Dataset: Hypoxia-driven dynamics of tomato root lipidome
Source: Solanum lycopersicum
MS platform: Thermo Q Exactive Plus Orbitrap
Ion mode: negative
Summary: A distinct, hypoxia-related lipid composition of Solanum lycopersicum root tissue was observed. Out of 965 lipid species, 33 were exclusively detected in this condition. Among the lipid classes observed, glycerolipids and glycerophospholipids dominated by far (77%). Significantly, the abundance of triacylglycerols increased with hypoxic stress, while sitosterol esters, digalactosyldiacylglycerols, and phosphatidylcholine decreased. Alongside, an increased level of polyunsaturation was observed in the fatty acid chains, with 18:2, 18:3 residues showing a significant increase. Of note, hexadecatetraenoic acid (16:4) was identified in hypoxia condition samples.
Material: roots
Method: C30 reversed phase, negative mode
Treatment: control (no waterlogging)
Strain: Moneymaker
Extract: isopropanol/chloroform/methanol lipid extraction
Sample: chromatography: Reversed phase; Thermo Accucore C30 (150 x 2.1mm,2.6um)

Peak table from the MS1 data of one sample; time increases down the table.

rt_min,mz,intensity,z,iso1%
18.87,418.8767,6.3e4,-,-
18.90,765.5290,3.5e5,1,52
18.90,213.9103,3.4e5,-,-
18.90,333.8561,1.9e5,-,-
18.90,115.9152,1.5e5,-,-
18.90,160.9345,1.2e5,-,-
18.90,158.9109,9.9e4,-,-
18.90,144.9163,8.4e4,-,-
18.90,116.8871,7.5e4,-,-
18.90,158.8923,6.7e4,-,-
18.90,335.9123,6.1e4,-,-
18.92,874.6630,4.4e5,1,50
18.92,130.9278,4.3e5,-,-
18.92,134.9206,2.2e5,-,-
18.92,811.5189,1.2e5,-,-
18.95,274.8960,1.6e5,-,-
18.95,115.9605,1.5e5,-,-
18.95,144.9798,6.9e4,-,-
18.98,198.8638,1.7e5,-,-
18.98,202.8569,9.4e4,-,-
19.00,782.5711,4.4e5,1,50
19.00,260.8991,1.5e5,-,-
19.05,728.5226,7.8e4,-,-
19.05,150.8885,6.5e4,-,-
19.08,946.6914,3.8e5,1,61
19.08,112.9805,2.1e5,-,-
19.11,796.5871,1.7e5,1,66
19.11,529.4628,7.1e4,-,-
19.11,854.5921,6.8e4,-,-
19.11,796.6317,6.8e4,-,-
19.11,144.9292,6.4e4,-,-
19.13,158.9813,1.5e5,-,-
19.13,956.6131,1.1e5,1,93
19.16,134.9206,2.3e5,-,-
19.16,115.9592,1.4e5,-,-
19.16,495.3151,7.0e4,-,-
19.16,656.5840,6.6e4,-,-
19.19,158.9677,1.4e5,-,-
19.19,158.9689,1.4e5,-,-
19.21,115.9152,1.4e5,-,-
